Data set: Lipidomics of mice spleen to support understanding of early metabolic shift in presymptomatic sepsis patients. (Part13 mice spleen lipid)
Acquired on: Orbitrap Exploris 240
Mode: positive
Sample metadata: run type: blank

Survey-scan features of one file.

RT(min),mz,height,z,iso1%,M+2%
15.99,919.701,2.2e5,-,-,-
16.00,903.726,3.8e5,-,-,-
16.00,954.833,2.4e5,1,87,-
16.01,898.770,5.2e5,1,54,21
16.05,1350.372,7.2e5,1,119,-
16.05,1406.436,2.2e5,1,126,-
16.09,768.708,4.5e5,1,48,-
16.09,824.771,2.4e5,1,66,21
16.21,898.785,2.6e5,1,65,-
16.24,1424.391,5.3e5,1,134,-
16.24,782.723,3.8e5,1,51,18
16.33,926.802,2.7e5,1,58,24
16.37,721.579,3.9e5,1,57,-
16.37,723.534,2.9e5,2,52,-
16.37,902.742,2.8e5,-,-,-
16.38,829.798,4.3e7,1,55,17
16.38,885.861,2.2e7,1,58,18
16.38,834.754,1.6e7,1,58,18
16.38,871.846,7.8e6,1,61,19
16.38,850.728,6.6e6,1,61,23
16.38,857.830,5.2e6,1,59,15
16.38,828.792,2.7e6,-,-,-
16.38,833.748,1.1e6,-,-,-
16.38,870.830,1.1e6,-,-,-
16.38,856.818,7.7e5,-,-,-
16.38,899.876,6.1e5,1,55,-
16.38,855.814,5.6e5,-,-,-
16.38,288.922,5.1e5,-,-,-
16.38,913.894,4.9e5,1,56,-
16.38,512.416,2.8e5,-,-,-
16.38,558.422,2.4e5,-,-,-
16.38,892.713,2.2e5,-,-,-
16.39,202.078,1.8e6,1,9,-
16.39,884.855,1.6e6,-,-,-
16.39,849.722,4.4e5,-,-,-
16.39,203.086,3.5e5,-,-,-
16.39,822.754,3.4e5,1,69,-
16.39,440.358,2.2e5,-,-,-
16.40,796.739,9.7e5,1,62,16
16.40,852.800,5.9e5,1,60,29
16.40,496.421,2.4e5,-,-,-
16.40,750.557,2.4e5,-,-,-
16.42,801.694,4.1e5,1,69,-
16.42,838.784,2.3e5,-,-,-
16.42,817.668,2.2e5,-,-,-
16.45,848.770,3.7e5,1,56,-
16.45,879.741,2.8e5,1,66,17
16.46,874.786,5.4e5,1,58,28
16.46,930.848,2.9e5,1,60,22
16.47,900.802,3.9e5,1,68,-
16.55,810.755,5.7e5,1,48,14
16.55,866.818,3.1e5,1,69,23
16.56,815.710,3.1e5,1,53,21
16.70,845.700,3.9e5,1,62,25
16.71,824.770,1.5e6,1,59,17
16.71,880.833,9.6e5,1,63,19
16.71,829.726,7.6e5,1,61,20
16.71,850.786,6.7e5,1,60,-
16.71,876.801,6.2e5,1,63,-
16.71,902.817,5.0e5,1,68,-
16.71,932.864,3.9e5,1,57,24
16.71,906.848,3.9e5,1,67,-
16.71,855.741,3.8e5,1,56,22
16.71,866.819,3.5e5,1,61,19
16.71,881.757,3.4e5,1,57,16
16.72,907.773,3.0e5,1,55,-
16.72,958.880,2.6e5,1,80,-
16.83,843.742,2.4e5,1,52,-
16.86,838.786,6.0e5,1,59,16
16.86,894.849,5.9e5,1,70,23
16.86,757.692,3.7e5,-,-,-
16.88,1333.322,1.3e7,1,92,45
16.88,675.678,4.3e6,1,50,15
16.88,773.688,8.2e5,1,37,8
16.88,700.595,4.5e5,1,25,-
16.88,674.672,3.0e5,-,-,-
16.89,369.352,9.2e6,1,28,4
16.89,1338.277,4.7e6,1,94,51
16.89,1332.317,1.6e6,-,-,-
16.89,680.633,1.1e6,1,48,13
16.89,1026.996,8.5e5,1,68,22
16.89,1354.251,8.3e5,1,93,46
16.89,1316.295,7.0e5,1,86,55
16.89,1337.259,5.2e5,-,-,-
16.89,696.607,3.7e5,1,45,-
16.89,548.504,3.5e5,1,30,-
16.89,703.709,2.6e5,1,47,-
16.98,852.802,8.2e5,1,56,19
16.98,908.864,5.6e5,1,59,22
16.98,857.757,4.4e5,1,54,22
16.99,878.817,3.6e5,1,50,-
16.99,873.730,2.4e5,1,51,-
17.23,880.833,6.0e5,1,58,19
17.24,936.896,4.0e5,1,62,23
17.24,885.788,3.4e5,1,62,19
17.46,908.864,3.1e5,1,64,23
17.46,964.927,2.4e5,1,63,30
18.16,473.377,2.2e5,-,-,-
19.90,228.105,7.9e5,-,-,-
20.00,570.458,2.3e5,-,-,-
20.77,371.240,4.0e5,-,-,-
20.98,216.923,3.4e5,-,-,-
20.99,360.363,1.6e6,1,27,3
20.99,304.300,3.8e5,1,29,-
21.00,388.394,3.4e6,1,27,5
21.00,217.105,3.7e5,1,11,-
21.01,295.957,5.6e5,-,-,-
21.01,272.944,5.2e5,1,14,16
21.02,226.952,1.4e6,1,3,-
21.02,430.914,6.7e5,1,6,-
21.02,408.919,3.1e5,1,17,-
21.02,634.877,2.9e5,-,-,-
21.03,362.926,4.8e5,1,7,-
21.03,498.901,3.9e5,-,-,-
21.03,566.889,3.7e5,-,-,-
21.03,492.884,2.7e5,-,-,-
21.03,702.864,2.5e5,-,-,-
21.03,242.925,2.5e5,-,-,-
21.04,288.922,8.5e5,-,-,-
21.04,424.897,3.4e5,-,-,-
